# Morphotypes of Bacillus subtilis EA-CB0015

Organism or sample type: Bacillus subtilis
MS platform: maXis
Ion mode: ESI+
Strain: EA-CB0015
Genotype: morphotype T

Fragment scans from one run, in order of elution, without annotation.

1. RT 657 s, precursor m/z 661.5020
n|Peak m/z|Height
1|661.5035|100
2|659.5195|64
3|592.4979|8
4|591.4984|23
5|546.4257|4
6|545.4158|9
7|409.2234|3

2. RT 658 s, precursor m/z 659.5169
n|Peak m/z|Height
1|659.5234|100
2|593.5038|5
3|592.4980|17
4|591.4962|49
5|591.4173|2
6|573.4218|2
7|557.4151|2
8|546.4286|4
9|545.4146|16
10|517.3832|4
11|319.1835|3

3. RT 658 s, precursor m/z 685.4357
n|Peak m/z|Height
1|685.4351|79
2|683.6309|4
3|617.5093|9
4|616.4950|51
5|615.4969|100
6|365.1932|5
7|365.1617|5
8|239.1237|4
9|223.0900|7
10|221.1154|12
11|149.1000|5

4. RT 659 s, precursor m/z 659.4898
n|Peak m/z|Height
1|593.5012|9
2|592.4976|41
3|591.4959|100
4|557.4067|4
5|546.4224|6
6|545.4166|16
7|321.2399|6

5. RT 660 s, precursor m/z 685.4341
n|Peak m/z|Height
1|685.4308|100
2|683.4014|6
3|683.3176|11
4|618.5476|8
5|616.4985|42
6|615.4948|38
7|401.1911|9
8|381.1897|7
9|363.1936|7
10|320.1437|6
11|223.0769|6
12|197.0568|6
13|151.0344|6
14|137.0266|6

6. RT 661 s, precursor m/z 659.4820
n|Peak m/z|Height
1|657.5084|6
2|593.4949|8
3|592.4969|33
4|591.4946|100
5|545.4178|8
6|313.2686|4

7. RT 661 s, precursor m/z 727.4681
n|Peak m/z|Height
1|725.4263|13
2|688.4405|9
3|687.4467|10
4|686.4360|29
5|685.4330|100
6|592.5054|40
7|591.4948|93
8|537.4791|9
9|461.2329|8
10|235.1014|8
11|198.9736|20
12|195.0058|16
13|158.9622|11
14|132.9865|8

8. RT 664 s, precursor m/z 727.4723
n|Peak m/z|Height
1|725.4372|19
2|687.4468|15
3|686.4335|59
4|685.4413|87
5|593.4989|11
6|592.4905|37
7|591.4938|100
8|591.4039|9
9|537.4865|10
10|198.9717|41
11|197.0791|14
12|195.0028|22
13|158.9652|9
14|156.9916|13

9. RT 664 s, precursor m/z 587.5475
n|Peak m/z|Height
1|587.5532|80
2|529.3608|7
3|359.2467|6
4|311.1511|6
5|299.1057|6
6|295.1502|6
7|285.3002|21
8|284.2938|100
9|273.1393|7
10|237.0957|8
11|158.9579|10
12|146.9919|7
13|135.0061|11
14|123.0759|6

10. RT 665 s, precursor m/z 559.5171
n|Peak m/z|Height
1|559.5114|100
2|475.2083|7
3|357.1920|7
4|333.2424|7
5|310.1747|6
6|283.3044|7
7|265.1398|6
8|241.0936|6
9|226.9329|6
10|222.1247|7
11|209.0786|8
12|195.0630|8
13|179.0729|7
14|153.0575|6

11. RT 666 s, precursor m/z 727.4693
n|Peak m/z|Height
1|725.4415|14
2|724.0405|8
3|687.4617|13
4|686.4432|54
5|685.4339|75
6|593.5104|10
7|592.5005|42
8|592.3922|9
9|591.4925|100
10|198.9755|23
11|195.0027|38
12|179.0672|11
13|161.0136|12
14|156.9862|13

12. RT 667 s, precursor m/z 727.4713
n|Peak m/z|Height
1|725.4281|16
2|687.4481|11
3|686.4305|36
4|685.4386|67
5|593.5067|8
6|592.4993|38
7|591.4924|100
8|429.2302|8
9|295.1518|7
10|226.9463|7
11|198.9752|27
12|198.9365|10
13|195.0023|19
14|123.0429|8

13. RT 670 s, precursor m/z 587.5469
n|Peak m/z|Height
1|587.5476|100
2|585.5458|9
3|521.2676|9
4|519.2607|10
5|355.1464|7
6|295.1188|8
7|293.1406|7
8|285.2981|14
9|284.2908|71
10|233.0169|7
11|179.1064|14
12|179.0696|10
13|159.0502|7
14|149.0927|8

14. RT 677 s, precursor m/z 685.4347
n|Peak m/z|Height
1|685.4354|100
2|616.4976|12
3|615.5003|15
4|437.2046|4
5|397.1033|4
6|367.1852|5
7|297.1246|4
8|271.0841|4
9|237.1079|4
10|233.1125|4
11|226.9544|10
12|221.1089|6
13|209.0779|5
14|175.0337|7

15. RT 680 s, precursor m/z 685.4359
n|Peak m/z|Height
1|685.4413|100
2|451.9785|3
3|355.1100|3
4|335.1762|4
5|317.0594|3
6|307.1590|3
7|299.1377|3
8|247.9608|3
9|247.0965|3
10|231.1029|3
11|224.9398|3
12|211.0958|4
13|163.0087|3
14|110.1107|3

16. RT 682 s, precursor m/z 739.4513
n|Peak m/z|Height
1|739.4535|56
2|737.5086|6
3|606.5319|9
4|605.5109|15
5|483.2083|6
6|351.0376|6
7|324.1995|8
8|275.1256|6
9|216.9850|6
10|198.9754|100
11|181.9998|8
12|168.9469|6
13|142.9472|7
14|123.0432|6

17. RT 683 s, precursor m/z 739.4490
n|Peak m/z|Height
1|739.4385|59
2|737.4902|6
3|736.5805|6
4|605.5188|24
5|483.2032|6
6|323.1484|9
7|225.0660|8
8|216.9900|7
9|199.9777|6
10|198.9755|100
11|181.0879|9
12|176.9962|7
13|145.0291|6
14|133.0681|6

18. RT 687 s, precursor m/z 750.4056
n|Peak m/z|Height
1|712.3831|13
2|711.3837|52
3|710.3808|48
4|709.3821|100
5|198.9715|6

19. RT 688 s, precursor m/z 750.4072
n|Peak m/z|Height
1|712.3817|16
2|711.3781|52
3|710.3817|44
4|709.3782|100

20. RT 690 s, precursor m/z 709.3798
n|Peak m/z|Height
1|709.3804|100
2|693.3470|12
3|664.4624|6
4|663.4534|8
5|609.3934|5
6|607.3898|12
7|552.3215|11
8|551.3199|27
9|496.2616|7
10|495.2607|12
11|211.0635|5
12|198.9680|9
13|175.0310|5
14|162.0303|5

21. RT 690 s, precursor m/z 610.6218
n|Peak m/z|Height
1|566.5692|10
2|565.5627|15
3|328.3450|6
4|327.3350|42
5|311.3099|15
6|310.3083|100
7|309.3223|17
8|300.3083|14
9|299.3031|36
10|284.2844|9
11|283.2819|17
12|282.2784|80
13|281.2921|39
14|279.1567|5

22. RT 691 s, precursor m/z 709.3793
n|Peak m/z|Height
1|709.3774|100
2|693.3530|8
3|607.3969|12
4|551.3306|12
5|496.2707|6
6|495.2717|14
7|439.2151|5
8|301.1765|6
9|249.1112|5
10|219.0231|5
11|209.0783|9
12|193.0819|8
13|181.0756|6
14|125.0741|5

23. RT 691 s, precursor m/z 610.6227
n|Peak m/z|Height
1|566.5759|6
2|565.5643|16
3|328.3370|9
4|327.3379|35
5|323.1468|6
6|311.3154|30
7|310.3079|96
8|309.3240|20
9|300.3053|7
10|299.3042|37
11|283.2828|27
12|282.2755|100
13|282.2354|5
14|281.2946|31

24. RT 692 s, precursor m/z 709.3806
n|Peak m/z|Height
1|709.3804|100
2|695.3523|4
3|693.3630|5
4|693.2768|6
5|664.4499|6
6|663.4621|7
7|608.3923|6
8|607.3865|15
9|551.3289|11
10|496.2639|7
11|495.2608|14
12|439.1970|6
13|221.1104|6
14|120.9887|4

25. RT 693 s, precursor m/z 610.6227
n|Peak m/z|Height
1|565.5699|25
2|367.1698|8
3|327.3307|46
4|311.3136|30
5|311.1664|10
6|310.3081|84
7|309.3226|29
8|300.3063|13
9|299.3027|37
10|283.2837|14
11|282.2791|100
12|281.3018|9
13|181.0915|7
14|123.0439|7

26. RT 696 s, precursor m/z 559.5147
n|Peak m/z|Height
1|559.5109|100
2|557.4523|6
3|309.1209|7
4|307.1420|8
5|295.0695|7
6|256.2626|7
7|225.0815|7
8|223.0943|8
9|194.9622|10
10|177.0926|14
11|158.9661|6
12|137.0620|8
13|132.9848|8
14|127.0663|8

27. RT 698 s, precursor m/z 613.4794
n|Peak m/z|Height
1|613.4758|100
2|344.9751|6
3|335.1426|8
4|327.3398|11
5|311.2898|10
6|310.3070|36
7|309.3312|7
8|299.3067|7
9|283.2805|10
10|282.2737|52
11|281.2953|9
12|237.1036|6
13|193.0864|6
14|181.0824|8

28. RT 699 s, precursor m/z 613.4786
n|Peak m/z|Height
1|613.4775|100
2|517.4634|2
3|365.1637|2
4|361.1850|3
5|343.2131|2
6|310.3102|8
7|309.3227|2
8|299.3018|2
9|285.1256|2
10|283.2814|2
11|282.2758|11
12|245.1170|2
13|176.0656|3
14|123.0433|2

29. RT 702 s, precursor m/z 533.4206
n|Peak m/z|Height
1|533.4198|100
2|531.3754|8
3|505.3885|23
4|336.8083|11
5|282.1364|8
6|281.1382|30
7|253.1060|37
8|237.1093|7
9|236.1358|8
10|235.1307|69
11|208.1046|7
12|207.1024|32
13|158.9672|10
14|123.0428|10

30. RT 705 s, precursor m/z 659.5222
n|Peak m/z|Height
1|659.5247|100
2|641.5151|4
3|631.4824|7
4|629.4778|5
5|585.4793|5
6|576.3956|4
7|574.4183|7
8|573.4124|38
9|557.4622|7
10|527.3600|11
11|443.3109|4
12|277.1422|5
13|249.1492|6
14|176.0661|6

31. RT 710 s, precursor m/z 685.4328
n|Peak m/z|Height
1|685.4352|100
2|509.4160|4
3|507.0683|4
4|401.0095|4
5|311.1428|5
6|231.0600|5
7|226.9403|7
8|219.0941|4
9|217.0379|4
10|197.0769|5
11|178.0528|4
12|163.0063|5
13|132.9565|4
14|125.0225|5

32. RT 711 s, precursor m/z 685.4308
n|Peak m/z|Height
1|685.4351|100
2|667.0067|6
3|619.5111|6
4|528.4493|5
5|331.9409|6
6|305.1797|5
7|295.1299|7
8|278.9814|6
9|252.8832|6
10|209.0766|6
11|191.0258|5
12|175.0375|5
13|147.0020|5
14|132.9872|7

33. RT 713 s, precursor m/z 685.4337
n|Peak m/z|Height
1|685.4321|100
2|683.0600|5
3|619.5249|12
4|527.3975|6
5|421.1535|6
6|237.1103|14
7|209.0780|11
8|205.0465|6
9|203.0302|5
10|202.0507|6
11|184.9807|6
12|181.0867|8
13|137.0578|8
14|123.0455|5

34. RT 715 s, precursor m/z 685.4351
n|Peak m/z|Height
1|685.4366|100
2|620.5236|12
3|619.5292|17
4|617.5095|7
5|476.2816|7
6|411.1949|8
7|364.1760|7
8|247.1288|7
9|225.2227|7
10|213.0937|8
11|184.9873|9
12|183.0741|7
13|175.0063|7
14|135.0785|7

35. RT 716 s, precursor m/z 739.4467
n|Peak m/z|Height
1|739.4548|45
2|737.4861|9
3|737.4357|6
4|495.2640|6
5|483.2124|7
6|425.2096|7
7|374.1742|6
8|275.0795|7
9|216.9826|14
10|207.0549|8
11|198.9741|100
12|198.9370|8
13|184.9801|7
14|163.0637|6

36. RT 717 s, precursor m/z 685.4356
n|Peak m/z|Height
1|685.4344|100
2|682.6605|6
3|620.5294|26
4|620.4880|6
5|619.5320|42
6|410.2022|6
7|331.1148|6
8|317.2133|7
9|303.1812|6
10|237.1144|13
11|221.1125|9
12|195.1001|6
13|175.0462|17
14|151.0405|7

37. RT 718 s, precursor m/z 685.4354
n|Peak m/z|Height
1|685.4387|100
2|683.6329|6
3|620.5375|19
4|619.5331|42
5|597.3544|6
6|381.1931|6
7|309.1411|7
8|299.0909|5
9|281.1385|5
10|231.1465|6
11|225.0728|6
12|220.0985|5
13|197.0769|7
14|123.0462|6

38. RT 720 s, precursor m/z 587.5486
n|Peak m/z|Height
1|587.5475|100
2|585.5683|6
3|363.1824|5
4|315.1962|7
5|311.2788|7
6|285.2970|7
7|284.2881|32
8|265.0523|4
9|256.2622|4
10|239.1019|5
11|203.0316|4
12|184.9809|6
13|165.0837|5
14|119.0112|5

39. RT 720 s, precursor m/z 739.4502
n|Peak m/z|Height
1|739.4448|55
2|737.5217|6
3|483.2067|13
4|475.2510|15
5|381.1579|6
6|343.1786|6
7|323.1503|11
8|226.9567|9
9|216.9837|13
10|199.9724|9
11|198.9725|100
12|185.9934|6
13|163.0733|10
14|148.0339|6

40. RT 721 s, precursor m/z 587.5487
n|Peak m/z|Height
1|587.5490|100
2|408.1337|4
3|317.1502|5
4|291.0630|4
5|285.2939|15
6|284.2958|30
7|265.1692|4
8|251.0930|5
9|243.0452|5
10|241.1085|4
11|205.0820|7
12|197.0748|5
13|184.8884|4
14|102.0932|4

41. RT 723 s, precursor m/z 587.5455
n|Peak m/z|Height
1|587.5488|100
2|541.1910|5
3|519.2415|6
4|402.1205|5
5|354.9736|5
6|328.1810|5
7|327.9992|5
8|285.2965|12
9|284.2922|60
10|237.0975|5
11|214.1192|5
12|190.0501|5
13|162.9122|5
14|147.0029|5

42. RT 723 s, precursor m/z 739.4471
n|Peak m/z|Height
1|739.4493|38
2|737.4739|7
3|736.4839|7
4|490.2522|4
5|457.1507|4
6|353.1910|4
7|333.0029|4
8|216.9934|8
9|198.9742|100
10|195.0200|4
11|191.0687|4
12|185.9937|7
13|167.9811|6
14|158.9652|6

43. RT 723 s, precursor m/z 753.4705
n|Peak m/z|Height
1|753.4786|25
2|712.3703|6
3|711.3792|12
4|710.3914|6
5|709.3882|10
6|619.5294|7
7|537.4882|5
8|497.2217|4
9|295.1095|4
10|223.0951|5
11|205.0445|4
12|204.0293|4
13|198.9758|100
14|198.9404|5

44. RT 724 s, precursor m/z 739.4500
n|Peak m/z|Height
1|739.4475|49
2|737.4170|5
3|736.4783|8
4|523.4653|5
5|483.1974|4
6|461.2237|10
7|312.0404|4
8|273.1786|4
9|226.9512|6
10|216.9854|16
11|199.9798|4
12|198.9739|100

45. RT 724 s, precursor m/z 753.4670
n|Peak m/z|Height
1|753.4639|35
2|751.4508|4
3|712.3780|5
4|711.3880|8
5|710.3914|10
6|709.3991|8
7|538.5009|6
8|537.4901|7
9|511.1853|4
10|497.2299|5
11|339.1451|5
12|216.9831|11
13|198.9739|100
14|198.9360|4

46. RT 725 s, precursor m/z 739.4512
n|Peak m/z|Height
1|739.4500|70
2|737.4876|4
3|736.4891|7
4|552.5037|4
5|551.5070|6
6|523.4726|10
7|483.2102|7
8|409.1755|5
9|367.1708|5
10|273.1737|7
11|216.9851|12
12|198.9741|100
13|185.9856|4
14|123.0443|6

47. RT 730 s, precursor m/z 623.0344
n|Peak m/z|Height
1|623.0295|89
2|558.0157|48
3|540.0049|100
4|477.9909|32
5|475.9969|19
6|457.9820|13
7|455.9832|31
8|415.9744|12
9|413.9788|14
10|395.9619|11
11|393.9680|32
12|349.9622|10
13|331.9491|13
14|289.9472|16

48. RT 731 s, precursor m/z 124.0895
n|Peak m/z|Height
1|124.0887|100
2|122.0978|6
3|121.0950|6
4|121.0806|4
5|107.0678|15
6|106.0500|5
7|98.9574|6

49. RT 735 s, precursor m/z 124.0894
n|Peak m/z|Height
1|124.0892|100
2|122.0936|5
3|121.0927|5
4|116.9628|6
5|108.0618|13
6|107.0654|33

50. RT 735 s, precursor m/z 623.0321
n|Peak m/z|Height
1|623.0298|87
2|559.0143|8
3|558.0157|29
4|541.0038|15
5|540.0031|100
6|477.9881|42
7|475.9933|29
8|455.9843|19
9|415.9677|10
10|413.9693|14
11|393.9676|23
12|353.9604|8
13|351.9546|11
14|331.9479|11

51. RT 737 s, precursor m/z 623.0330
n|Peak m/z|Height
1|623.0312|100
2|558.0181|29
3|541.0058|15
4|540.0063|99
5|477.9875|39
6|475.9907|22
7|457.9759|7
8|455.9897|18
9|415.9685|17
10|413.9785|18
11|393.9701|18
12|351.9599|11
13|331.9536|11
14|289.9437|8

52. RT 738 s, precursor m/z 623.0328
n|Peak m/z|Height
1|623.0317|99
2|558.0134|31
3|541.0095|11
4|540.0065|100
5|477.9888|50
6|475.9940|26
7|455.9846|19
8|415.9710|14
9|413.9744|20
10|393.9683|29
11|351.9608|11
12|331.9510|18
13|289.9437|8
14|287.9431|7

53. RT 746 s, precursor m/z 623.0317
n|Peak m/z|Height
1|623.0316|83
2|558.0165|34
3|541.0078|12
4|540.0052|100
5|477.9892|36
6|475.9938|25
7|457.9800|8
8|455.9865|20
9|415.9711|14
10|413.9758|13
11|393.9706|26
12|351.9588|10
13|331.9537|14
14|289.9413|8

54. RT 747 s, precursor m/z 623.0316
n|Peak m/z|Height
1|623.0314|97
2|558.0167|35
3|541.0079|14
4|540.0057|100
5|477.9885|42
6|475.9922|25
7|457.9804|9
8|455.9864|28
9|415.9717|13
10|413.9762|17
11|393.9711|26
12|351.9581|12
13|331.9537|14
14|289.9433|8

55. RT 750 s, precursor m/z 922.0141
n|Peak m/z|Height
1|922.0106|100
2|754.6322|2
3|705.9933|3
4|677.9662|3
5|622.0256|8
6|621.9879|3
7|545.9462|3
8|354.9805|2
9|339.9429|2
10|332.8527|2
11|321.8926|3
12|297.9090|3
13|282.9325|3
14|258.9221|3

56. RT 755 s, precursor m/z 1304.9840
n|Peak m/z|Height
1|713.9557|7
2|711.9626|13
3|704.9625|6
4|703.9598|46
5|702.9717|14
6|701.9661|100
7|685.9540|12
8|684.9581|7
9|683.9536|34
10|681.9568|12
11|602.0171|4
12|582.0201|10

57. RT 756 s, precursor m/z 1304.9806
n|Peak m/z|Height
1|713.9645|7
2|711.9590|14
3|704.9614|6
4|703.9615|39
5|702.9610|18
6|701.9626|100
7|685.9512|11
8|684.9594|5
9|683.9501|32
10|681.9555|15
11|663.9410|4
12|602.0239|6
13|582.0140|12

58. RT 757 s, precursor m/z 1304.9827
n|Peak m/z|Height
1|713.9521|8
2|711.9591|12
3|704.9663|6
4|703.9614|45
5|702.9650|12
6|701.9628|100
7|685.9467|12
8|684.9556|6
9|683.9505|29
10|681.9538|16
11|637.9460|5
12|622.0251|4
13|602.0210|8
14|582.0152|12

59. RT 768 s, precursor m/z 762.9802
n|Peak m/z|Height
1|739.9694|52
2|722.9742|21
3|721.9486|74
4|695.9745|61
5|678.9644|19
6|677.9607|72
7|647.9600|24
8|622.0245|27
9|603.0299|17
10|602.0231|100
11|598.0097|24
12|540.0039|37
13|520.0001|23
14|477.9891|24

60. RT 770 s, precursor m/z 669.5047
n|Peak m/z|Height
1|623.0263|21
2|622.0300|100
3|602.0298|12
4|540.0023|12

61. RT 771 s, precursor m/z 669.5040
n|Peak m/z|Height
1|624.0276|7
2|623.0327|10
3|622.0291|100
4|621.9180|5
5|602.0237|16
6|540.0048|11

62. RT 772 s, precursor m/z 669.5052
n|Peak m/z|Height
1|648.9739|4
2|639.4852|5
3|623.0370|17
4|622.0292|100
5|621.9797|9
6|602.0322|13
7|540.0112|10
8|457.0282|5
9|393.9702|5
10|239.1035|4

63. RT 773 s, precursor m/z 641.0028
n|Peak m/z|Height
1|623.0351|26
2|622.0283|35
3|613.3106|22
4|603.0186|33
5|602.0294|100
6|601.9631|25
7|549.6879|19
8|539.9991|23
9|306.9359|21
10|125.9894|21

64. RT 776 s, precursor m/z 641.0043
n|Peak m/z|Height
1|637.9842|12
2|622.0464|16
3|621.9688|11
4|603.0195|25
5|602.0296|100
6|593.0685|11
7|575.9545|11
8|481.7158|12
9|424.2637|11
10|404.7154|12
11|376.9478|14
12|324.8347|11
13|296.9207|12
14|206.9753|11

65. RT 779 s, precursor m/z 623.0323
n|Peak m/z|Height
1|623.0319|78
2|558.0164|33
3|541.0085|12
4|540.0052|100
5|477.9883|39
6|475.9922|24
7|457.9830|6
8|455.9862|22
9|415.9709|16
10|413.9762|15
11|393.9702|25
12|351.9590|10
13|331.9533|14
14|289.9425|9

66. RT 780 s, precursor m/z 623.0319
n|Peak m/z|Height
1|623.0327|91
2|558.0158|37
3|541.0077|13
4|540.0053|100
5|477.9880|40
6|475.9927|27
7|457.9821|7
8|455.9866|21
9|415.9701|13
10|413.9758|15
11|393.9689|26
12|351.9595|9
13|331.9522|13
14|289.9417|7

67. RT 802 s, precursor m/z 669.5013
n|Peak m/z|Height
1|639.0022|6
2|624.0475|10
3|623.0334|13
4|622.0301|100
5|621.9036|5
6|602.0223|24
7|555.9597|6
8|539.9829|9
9|527.2241|6
10|499.9987|5
11|478.0056|9
12|424.7777|5

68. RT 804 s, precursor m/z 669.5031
n|Peak m/z|Height
1|650.0255|6
2|640.9702|6
3|638.9984|5
4|623.0280|21
5|622.9475|6
6|622.0300|100
7|603.0237|8
8|602.0236|14
9|540.0089|13

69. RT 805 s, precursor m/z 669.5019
n|Peak m/z|Height
1|642.9916|7
2|623.0350|24
3|622.0267|100
4|611.4973|5
5|604.0244|5
6|602.0162|35
7|582.0402|5
8|540.0276|6
9|494.3421|5
10|477.9929|6
11|439.8878|6
12|356.8715|6
13|250.9799|6

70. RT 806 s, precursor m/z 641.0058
n|Peak m/z|Height
1|619.9626|7
2|603.9584|9
3|603.0172|16
4|602.9803|14
5|602.0217|100
6|582.0114|8
7|540.9774|7
8|540.0053|16
9|502.0464|7
10|386.9386|9
11|309.9448|7
12|269.9724|7

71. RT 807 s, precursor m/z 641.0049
n|Peak m/z|Height
1|603.0248|30
2|602.0206|100
3|582.0473|11
4|582.0018|7
5|556.8441|7
6|539.9963|9
7|518.0161|7
8|483.0837|9
9|476.0854|7
10|470.9217|8
11|397.9821|7
12|349.9515|8
13|339.1165|8
14|326.9421|8

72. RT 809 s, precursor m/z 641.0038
n|Peak m/z|Height
1|641.0041|11
2|617.9621|10
3|603.0319|6
4|602.0230|100
5|549.9298|7
6|520.0065|7
7|517.9916|6
8|499.9793|8
9|455.9860|12
10|407.9491|6
11|393.9637|6
12|351.9566|6
13|310.0148|6
14|298.9901|6

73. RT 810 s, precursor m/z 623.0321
n|Peak m/z|Height
1|623.0320|88
2|558.0159|37
3|541.0080|14
4|540.0054|100
5|477.9883|44
6|475.9937|26
7|457.9799|7
8|455.9872|23
9|415.9710|15
10|413.9760|16
11|393.9687|25
12|351.9579|10
13|331.9523|13
14|289.9419|9

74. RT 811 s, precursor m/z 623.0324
n|Peak m/z|Height
1|623.0323|86
2|558.0164|32
3|541.0079|10
4|540.0059|100
5|477.9895|39
6|475.9928|24
7|457.9829|6
8|455.9861|23
9|415.9715|14
10|413.9756|14
11|393.9694|26
12|351.9576|9
13|331.9525|11
14|289.9425|7

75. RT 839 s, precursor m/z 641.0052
n|Peak m/z|Height
1|641.0060|10
2|603.0201|21
3|602.0216|100
4|599.9406|6
5|582.0234|6
6|579.2595|6
7|562.0125|7
8|542.0160|7
9|541.0378|7
10|540.0117|9
11|526.7812|8
12|455.9673|7
13|382.8822|7
14|290.9243|8

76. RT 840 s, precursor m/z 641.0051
n|Peak m/z|Height
1|603.0214|27
2|602.0259|100
3|601.8939|11
4|582.0098|7
5|581.8848|6
6|540.0422|7
7|517.9976|12
8|498.0023|8
9|477.9946|7
10|455.9920|8
11|366.8309|7
12|307.9541|7
13|287.9515|6
14|187.0213|7

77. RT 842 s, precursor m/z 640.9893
n|Peak m/z|Height
1|603.0132|17
2|602.0095|100
3|601.8396|9
4|601.6808|6
5|581.9932|16
6|562.0018|7
7|541.9885|9
8|525.0381|8
9|519.9751|10
10|455.9758|12
11|455.7714|8
12|338.0177|7
13|168.0006|7
14|145.9980|7
